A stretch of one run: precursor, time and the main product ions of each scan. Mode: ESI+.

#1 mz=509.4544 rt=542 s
91.054 0.137, 93.069 0.111, 109.095 0.198, 123.081 0.210, 164.085 0.206, 175.150 0.214, 182.041 0.198, 191.100 0.153, 195.126 0.244, 213.131 0.065, 221.141 0.229, 222.150 0.137, 223.093 0.221, 234.237 0.141, 254.245 0.191, 262.248 0.095, 280.258 0.126, 292.167 0.153, 369.274 0.145, 405.344 0.053, 405.387 0.061, 411.306 0.126, 415.241 0.076, 437.204 0.107, 437.352 0.137, 447.452 0.126, 453.168 0.198, 470.318 0.115, 490.375 0.145, 490.464 0.160, 492.442 0.145, 507.242 0.221, 507.292 0.206, 507.370 0.160, 507.419 0.225, 509.452 1.000.

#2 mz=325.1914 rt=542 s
95.088 0.089, 323.019 0.141, 323.229 0.115, 325.194 1.000.

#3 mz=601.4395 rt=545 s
123.094 0.077, 159.117 0.063, 165.136 0.070, 177.143 0.064, 183.126 0.065, 189.117 0.063, 205.187 0.097, 248.213 0.064, 261.111 0.094, 271.180 0.059, 303.235 0.066, 311.257 0.174, 315.153 0.069, 317.134 0.185, 317.170 1.000, 318.169 0.286, 319.165 0.129, 319.191 0.103, 327.146 0.059, 365.127 0.121, 369.228 0.063, 393.287 0.065, 395.379 0.063, 399.306 0.064, 403.208 0.060, 406.301 0.063, 411.358 0.104, 413.349 0.113, 434.376 0.059, 545.440 0.060, 568.318 0.060, 577.380 0.064, 598.425 0.069, 599.376 0.118, 599.459 0.110, 599.497 0.133.

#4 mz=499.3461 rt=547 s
114.065 0.076, 139.116 0.042, 172.095 0.041, 188.168 0.048, 197.149 0.036, 215.078 0.041, 215.109 0.039, 224.228 0.018, 247.146 0.052, 281.124 0.046, 334.308 0.054, 349.255 0.026, 370.277 0.065, 406.240 0.045, 439.302 0.053, 480.271 0.027, 481.301 0.046, 481.355 0.030, 481.397 0.036, 482.424 0.036, 495.180 0.021, 496.223 0.020, 496.415 0.053, 497.342 0.033, 497.392 0.039, 497.419 0.032, 497.467 0.063, 497.524 0.011, 499.350 1.000.

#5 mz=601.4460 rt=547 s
175.111 0.037, 180.144 0.028, 184.211 0.033, 196.112 0.022, 261.269 0.030, 262.233 0.026, 275.275 0.021, 315.250 0.032, 316.186 0.021, 317.167 0.340, 318.129 0.025, 318.175 0.056, 319.203 0.025, 320.164 0.031, 365.112 0.076, 365.153 0.058, 366.157 0.024, 393.166 0.023, 393.351 0.030, 395.298 0.032, 411.205 0.040, 411.233 0.022, 411.361 1.000, 412.265 0.024, 412.357 0.252, 413.321 0.041, 413.373 0.061, 413.453 0.022, 424.383 0.031, 565.496 0.022, 598.418 0.024, 598.482 0.029, 599.400 0.022, 599.442 0.074, 599.471 0.091, 601.439 0.424.

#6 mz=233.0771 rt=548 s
152.043 0.127, 168.141 0.028, 233.078 1.000.

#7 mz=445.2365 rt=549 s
132.092 0.205, 163.065 0.138, 189.168 0.259, 203.160 0.135, 207.203 0.189, 213.159 0.175, 251.155 0.145, 276.274 0.219, 278.066 0.067, 280.186 0.229, 307.182 0.115, 315.109 0.360, 333.106 0.141, 343.276 0.088, 389.115 0.071, 389.161 0.115, 390.164 0.101, 397.359 0.084, 425.356 0.185, 427.238 0.128, 428.211 0.158, 428.364 0.141, 430.360 0.202, 443.193 0.209, 443.253 0.118, 443.332 1.000, 443.389 0.067, 445.233 0.990.

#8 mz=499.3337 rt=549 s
121.009 0.794, 141.123 0.868, 163.058 0.574, 184.176 1.000, 189.111 0.824, 194.126 0.544, 197.151 0.574, 216.277 0.265, 251.193 0.500, 262.111 0.177, 345.664 0.662, 402.962 0.191, 403.292 0.368, 403.396 0.323, 409.326 0.765, 438.347 0.279, 461.368 0.559, 496.406 0.971, 497.433 0.912.

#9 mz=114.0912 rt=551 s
113.074 0.121, 114.028 0.111, 114.060 0.158, 114.090 1.000, 114.134 0.136.

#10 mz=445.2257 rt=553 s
99.105 0.167, 123.112 0.126, 125.122 0.140, 171.144 0.188, 179.013 0.225, 208.177 0.136, 211.175 0.256, 217.142 0.164, 233.077 0.157, 247.029 0.099, 259.190 0.072, 305.132 0.143, 307.264 0.235, 343.152 0.068, 389.165 0.242, 402.310 0.109, 410.347 0.068, 425.346 0.164, 425.372 0.126, 428.259 0.082, 429.288 0.130, 443.330 1.000.

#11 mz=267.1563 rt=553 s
135.119 0.138, 193.135 0.086, 235.145 0.112, 249.138 0.078, 259.821 0.047, 265.108 0.141, 267.155 1.000.

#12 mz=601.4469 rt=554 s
95.077 0.050, 115.079 0.047, 135.117 0.061, 171.071 0.059, 177.094 0.076, 239.182 0.050, 253.201 0.056, 259.102 0.060, 261.191 0.068, 264.057 0.055, 279.186 0.085, 283.250 0.060, 298.189 0.056, 317.164 0.269, 318.105 0.059, 318.186 0.061, 319.156 0.110, 319.186 0.229, 320.195 0.068, 347.202 0.086, 349.235 0.061, 365.130 0.225, 377.250 0.070, 381.299 0.062, 389.254 0.047, 393.348 0.047, 394.356 0.066, 397.336 0.100, 411.359 1.000, 412.366 0.187, 412.408 0.075, 543.437 0.051, 566.506 0.056, 587.368 0.051, 599.468 0.092, 601.454 0.255.

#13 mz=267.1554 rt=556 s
99.039 0.865, 193.115 0.807, 224.205 1.000, 246.759 0.346, 249.144 0.577.

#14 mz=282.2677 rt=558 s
95.090 0.188, 107.090 0.296, 111.105 0.268, 121.101 0.169, 147.122 0.211, 173.102 0.211, 181.141 0.197, 205.186 0.183, 243.092 0.282, 245.227 0.108, 265.237 0.230, 282.266 1.000.

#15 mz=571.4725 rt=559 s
109.105 0.032, 159.114 0.020, 161.081 0.027, 190.897 0.023, 197.129 0.025, 221.146 0.022, 237.162 0.020, 240.146 0.020, 240.171 0.018, 243.187 0.023, 253.194 0.024, 257.180 0.017, 261.065 0.015, 261.085 0.020, 261.117 0.023, 261.145 0.026, 262.133 0.015, 262.153 0.016, 277.195 0.019, 280.256 0.016, 292.971 0.015, 296.232 0.027, 307.264 0.019, 337.106 0.017, 365.103 0.020, 383.329 0.018, 409.037 0.019, 411.234 0.029, 411.363 1.000, 412.363 0.322, 413.373 0.055, 427.304 0.021, 522.745 0.024, 529.743 0.017, 555.462 0.019, 568.428 0.030.

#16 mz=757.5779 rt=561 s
189.111 0.072, 213.149 0.038, 219.126 0.042, 227.154 0.067, 227.186 0.035, 227.197 0.041, 228.162 0.047, 228.200 0.125, 236.114 0.036, 247.210 0.038, 271.225 0.045, 283.199 0.049, 283.238 0.071, 285.197 0.037, 307.183 0.041, 322.250 0.040, 323.261 0.085, 334.016 0.038, 365.079 0.045, 411.359 0.145, 412.365 0.087, 413.363 0.057, 415.372 0.040, 445.224 0.136, 457.218 0.040, 465.391 0.038, 477.341 0.042, 482.354 0.042, 568.268 0.042, 621.275 0.041, 743.449 0.045, 753.530 0.042, 754.602 0.130, 755.489 0.035, 755.575 0.077, 757.584 1.000.

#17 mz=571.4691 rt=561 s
95.082 0.055, 125.085 0.086, 140.082 0.072, 152.080 0.095, 161.076 0.057, 178.128 0.051, 178.157 0.036, 183.140 0.053, 197.122 0.040, 205.168 0.082, 224.868 0.052, 257.003 0.056, 261.109 0.083, 261.142 0.065, 263.228 0.052, 295.126 0.052, 299.203 0.055, 299.234 0.061, 301.096 0.048, 302.138 0.076, 311.264 0.068, 337.007 0.039, 337.088 0.043, 383.326 0.048, 393.250 0.048, 399.202 0.067, 411.295 0.143, 411.356 1.000, 412.299 0.042, 412.370 0.454, 413.313 0.050, 413.364 0.077, 552.460 0.075, 564.219 0.030, 568.418 0.094, 569.456 0.069.

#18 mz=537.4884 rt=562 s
101.036 0.136, 127.060 0.110, 147.118 0.115, 149.132 0.108, 151.102 0.089, 165.129 0.102, 175.160 0.080, 185.143 0.108, 236.237 0.253, 238.248 0.119, 239.219 0.089, 245.221 0.149, 247.244 0.104, 250.251 0.286, 253.264 0.095, 261.122 0.080, 262.221 0.091, 263.210 0.102, 263.262 0.165, 264.268 0.545, 265.279 0.139, 282.284 0.216, 299.266 0.102, 337.098 0.080, 452.363 0.102, 500.476 0.180, 518.408 0.091, 518.495 0.455, 519.496 0.147, 520.358 0.102, 534.342 0.089, 534.402 0.080, 535.363 0.182, 535.398 0.145, 535.442 0.132, 537.484 1.000.

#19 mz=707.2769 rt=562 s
87.043 0.052, 101.097 0.072, 115.078 0.161, 117.089 0.221, 118.080 0.036, 155.095 0.042, 157.120 0.050, 160.138 0.065, 166.118 0.043, 173.106 0.042, 175.084 0.035, 175.131 0.136, 227.105 0.043, 227.177 0.132, 227.204 0.203, 227.234 0.035, 228.207 0.061, 231.155 0.041, 233.175 0.113, 291.211 0.089, 304.225 0.051, 310.213 0.042, 337.099 0.046, 345.231 0.041, 349.194 0.037, 349.267 0.067, 365.134 1.000, 366.140 0.168, 367.138 0.047, 399.286 0.044, 411.341 0.046, 427.314 0.034, 447.303 0.052, 523.414 0.034, 523.485 0.034, 563.383 0.052.

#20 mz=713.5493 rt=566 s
85.103 0.080, 97.056 0.052, 101.099 0.075, 107.085 0.052, 115.065 0.100, 117.091 0.246, 136.108 0.052, 157.091 0.047, 175.123 0.099, 179.089 0.050, 183.152 0.059, 199.128 0.056, 227.183 0.048, 228.202 0.080, 251.189 0.050, 302.214 0.061, 307.804 0.059, 309.239 0.073, 323.254 0.074, 355.255 0.047, 366.109 0.048, 389.256 0.148, 397.372 0.053, 407.308 0.092, 423.264 0.047, 429.226 0.145, 447.206 0.056, 447.297 0.103, 448.286 0.050, 505.335 0.104, 657.494 0.053, 679.456 0.081, 680.459 0.058, 710.567 0.084, 711.529 0.094, 713.554 1.000.

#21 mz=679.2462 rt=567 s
81.030 0.020, 124.081 0.033, 133.103 0.018, 188.119 0.021, 193.085 0.019, 209.057 0.018, 227.195 0.021, 252.135 0.024, 297.176 0.025, 337.104 0.519, 338.102 0.067, 339.088 0.021, 361.248 0.026, 365.045 0.036, 365.134 1.000, 366.086 0.026, 366.137 0.268, 367.115 0.044, 379.254 0.030, 380.242 0.026, 381.306 0.021, 397.294 0.020, 399.268 0.030, 399.299 0.019, 478.376 0.022, 506.317 0.019, 507.343 0.020, 583.316 0.022, 606.477 0.019, 619.447 0.024, 645.464 0.032, 675.604 0.022, 676.521 0.029, 677.339 0.019, 677.420 0.028, 677.531 0.268.

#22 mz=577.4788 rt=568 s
121.097 0.082, 133.099 0.071, 165.116 0.068, 188.155 0.062, 211.149 0.035, 225.156 0.127, 233.079 0.054, 261.110 0.105, 263.251 0.088, 265.134 0.062, 267.159 0.088, 276.254 0.067, 294.240 0.057, 295.177 0.061, 297.239 0.052, 299.226 0.081, 299.256 0.139, 319.166 0.059, 319.230 0.194, 320.226 0.037, 321.217 0.071, 322.228 0.061, 337.094 0.176, 338.083 0.052, 338.105 0.079, 365.139 0.201, 366.077 0.084, 472.324 0.069, 533.344 0.047, 543.479 0.050, 561.478 0.037, 563.408 0.059, 575.277 0.061, 575.334 0.068, 575.460 1.000, 577.474 0.693.

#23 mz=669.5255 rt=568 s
181.111 0.031, 193.101 0.028, 225.150 0.029, 227.201 0.026, 233.148 0.040, 241.132 0.024, 242.149 0.025, 244.107 0.028, 245.226 0.028, 261.221 0.024, 278.212 0.023, 323.251 0.031, 324.254 0.017, 325.178 0.019, 325.235 0.022, 338.256 0.033, 364.935 0.017, 365.121 0.035, 366.211 0.023, 367.180 0.017, 373.901 0.021, 383.157 0.027, 387.196 0.020, 387.243 0.048, 400.337 0.019, 413.222 0.027, 502.223 0.017, 633.511 0.019, 648.564 0.018, 652.589 0.031, 666.340 0.022, 666.524 0.019, 666.559 0.051, 667.440 0.017, 667.528 0.038, 669.526 1.000.

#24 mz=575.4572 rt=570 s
95.090 0.320, 97.101 0.303, 149.124 0.337, 161.133 0.251, 166.117 0.211, 177.131 0.246, 191.126 0.251, 227.184 0.211, 233.089 0.206, 245.213 0.109, 261.107 0.326, 268.153 0.211, 277.215 0.200, 289.172 0.514, 293.182 0.308, 299.260 0.177, 319.144 0.269, 319.216 1.000, 325.235 0.343, 335.252 0.354, 337.110 0.617, 338.100 0.263, 365.095 0.171, 365.139 0.423, 366.145 0.240, 395.344 0.251, 413.398 0.280, 554.826 0.297, 556.428 0.206, 560.520 0.234, 573.206 0.349, 573.455 0.623, 573.525 0.149.

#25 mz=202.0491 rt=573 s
87.034 0.153, 160.062 0.192, 202.045 1.000.

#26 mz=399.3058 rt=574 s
97.067 0.260, 107.081 0.204, 109.064 0.101, 123.073 0.030, 145.092 0.151, 159.124 0.106, 175.157 0.159, 179.181 0.149, 185.113 0.159, 187.143 0.184, 189.153 0.106, 201.016 0.030, 275.166 0.071, 289.249 0.159, 315.302 0.076, 337.051 0.096, 343.112 0.101, 355.193 0.086, 381.359 0.128, 383.382 0.098, 397.280 0.083, 397.341 0.237, 399.305 1.000.

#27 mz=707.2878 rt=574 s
81.034 0.044, 115.082 0.033, 128.066 0.033, 173.119 0.063, 183.212 0.042, 184.070 0.038, 197.133 0.041, 227.130 0.081, 227.198 0.384, 233.154 0.032, 239.160 0.046, 255.228 0.046, 265.186 0.050, 292.214 0.044, 310.215 0.040, 328.210 0.034, 364.988 0.046, 365.078 0.130, 365.134 1.000, 366.139 0.197, 367.131 0.053, 377.308 0.041, 383.314 0.035, 390.184 0.037, 390.270 0.038, 394.256 0.033, 395.317 0.039, 419.352 0.036, 420.258 0.034, 421.335 0.053, 427.375 0.041, 433.267 0.034, 453.267 0.035, 636.527 0.039, 661.404 0.036, 705.452 0.036.

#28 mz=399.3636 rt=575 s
78.003 0.244, 83.077 0.405, 95.083 0.321, 97.070 1.000, 109.060 0.275, 109.094 0.382, 148.103 0.359, 161.133 0.282, 175.145 0.458, 177.123 0.412, 195.209 0.229, 201.171 0.519, 219.213 0.290, 243.213 0.321, 247.235 0.427, 255.215 0.321, 261.112 0.450, 281.156 0.145, 299.157 0.641, 357.337 0.405, 372.753 0.252, 381.366 0.374, 397.250 0.267, 397.279 0.176, 397.336 0.298.

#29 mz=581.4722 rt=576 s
137.120 0.041, 162.135 0.022, 165.112 0.025, 165.131 0.024, 171.087 0.027, 179.141 0.029, 191.096 0.035, 209.076 0.029, 216.182 0.032, 245.215 0.025, 264.239 0.042, 265.128 0.032, 267.136 0.025, 267.161 0.039, 281.251 0.075, 293.147 0.022, 297.242 0.027, 298.965 0.026, 299.248 0.053, 307.260 0.026, 312.276 0.024, 323.257 0.032, 337.100 0.035, 378.355 0.022, 395.363 0.037, 396.372 0.026, 407.282 0.028, 411.244 0.032, 411.362 0.191, 412.361 0.068, 560.509 0.033, 567.370 0.025, 578.514 0.027, 579.507 0.039, 579.542 0.025, 581.470 1.000.

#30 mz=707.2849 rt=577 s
87.047 0.044, 115.074 0.047, 117.087 0.041, 121.098 0.044, 139.099 0.047, 147.112 0.062, 175.135 0.058, 197.034 0.049, 217.193 0.035, 227.174 0.086, 227.203 0.184, 228.200 0.081, 243.109 0.042, 251.125 0.055, 283.248 0.045, 291.204 0.035, 313.205 0.075, 317.250 0.035, 337.104 0.039, 349.260 0.058, 359.303 0.045, 365.045 0.037, 365.134 1.000, 366.057 0.035, 366.133 0.206, 368.095 0.036, 369.362 0.040, 397.407 0.053, 411.358 0.075, 428.277 0.036, 431.322 0.036, 465.345 0.042, 704.517 0.081, 705.387 0.039, 705.474 0.061, 705.535 0.045.

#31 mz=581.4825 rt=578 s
105.866 0.192, 213.117 0.249, 248.209 0.198, 250.249 0.316, 262.252 0.475, 263.248 0.249, 267.151 0.192, 267.192 0.102, 268.161 0.418, 281.240 0.294, 281.268 0.158, 282.237 0.192, 295.330 0.096, 299.173 0.271, 323.265 0.396, 337.097 0.158, 351.155 0.192, 359.230 0.107, 379.252 0.170, 381.284 0.311, 385.275 0.339, 386.289 0.316, 395.349 0.362, 400.286 0.424, 411.357 0.158, 435.388 0.181, 540.280 0.283, 561.450 0.249, 562.523 0.525, 563.541 1.000, 564.510 0.119, 578.169 0.147, 579.465 0.283.

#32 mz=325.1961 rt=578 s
211.060 0.138, 261.880 0.129, 280.213 0.032, 325.200 1.000.

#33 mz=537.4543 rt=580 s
99.079 0.014, 201.060 0.065, 208.884 0.044, 223.873 0.017, 225.119 0.034, 233.076 0.051, 251.164 0.035, 252.239 0.044, 266.153 0.033, 282.272 0.078, 299.269 0.054, 318.799 0.056, 363.268 0.017, 365.150 0.048, 369.858 0.012, 372.237 0.017, 381.794 0.057, 415.216 0.018, 518.323 0.027, 519.491 0.043, 520.509 0.039, 532.367 0.017, 535.407 0.079, 537.449 1.000.

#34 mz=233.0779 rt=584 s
107.133 0.023, 206.144 0.068, 216.146 0.043, 233.078 1.000.

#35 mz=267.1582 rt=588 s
128.101 0.621, 192.115 0.862, 223.110 1.000, 250.962 0.983, 265.139 0.535.

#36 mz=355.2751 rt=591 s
107.090 0.074, 111.059 0.023, 163.133 0.082, 279.202 0.056, 349.033 0.042, 353.252 0.062, 353.268 0.063, 355.278 1.000.

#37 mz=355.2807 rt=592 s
173.134 0.150, 192.782 0.037, 242.125 0.054, 336.221 0.064, 337.276 0.027, 353.224 0.023, 355.279 1.000.

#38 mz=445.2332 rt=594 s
156.981 0.198, 179.074 0.813, 259.042 0.143, 259.130 0.407, 275.107 0.527, 278.155 0.835, 279.029 0.517, 315.100 0.835, 316.095 0.571, 317.003 0.439, 333.116 1.000, 338.074 0.363, 389.081 0.319, 389.185 0.439, 406.913 0.505, 442.314 0.286, 442.362 0.264, 443.225 0.483, 443.276 0.439, 443.348 0.374.

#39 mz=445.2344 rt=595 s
107.963 0.263, 120.091 0.159, 177.025 0.203, 186.142 0.199, 192.924 0.139, 217.080 0.195, 226.890 0.195, 233.078 0.175, 249.114 0.227, 259.036 0.311, 277.041 0.143, 287.110 0.219, 307.166 0.195, 315.065 0.159, 315.097 0.187, 333.090 0.175, 389.152 0.410, 390.155 0.195, 425.996 0.171, 442.954 0.112, 443.300 0.490, 443.324 0.574, 445.238 1.000.

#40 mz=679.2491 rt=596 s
90.976 0.039, 189.046 0.041, 200.952 0.192, 226.932 0.033, 226.956 0.037, 291.806 0.017, 306.868 0.028, 310.943 0.038, 320.218 0.040, 322.960 0.018, 336.907 0.058, 337.018 0.049, 337.102 0.550, 338.035 0.031, 338.077 0.101, 338.127 0.030, 339.075 0.033, 339.105 0.029, 362.849 0.027, 364.934 0.058, 365.059 0.113, 365.131 1.000, 366.141 0.275, 404.922 0.077, 409.857 0.040, 472.826 0.033, 472.882 0.063, 472.921 0.115, 475.160 0.028, 477.163 0.035, 540.855 0.061, 540.886 0.073, 543.173 0.036, 546.804 0.028, 651.819 0.029, 677.543 0.030.

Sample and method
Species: Homo sapiens
Mass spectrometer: maXis
Preparation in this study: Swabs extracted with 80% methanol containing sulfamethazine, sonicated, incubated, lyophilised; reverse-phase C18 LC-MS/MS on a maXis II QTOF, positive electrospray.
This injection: extract: 80% methanol; method: reverse phase C18, positive ESI, maXis II; treatment: decomposition of donor body outdoors; material: skin swab; clinical group: deceased
Dataset: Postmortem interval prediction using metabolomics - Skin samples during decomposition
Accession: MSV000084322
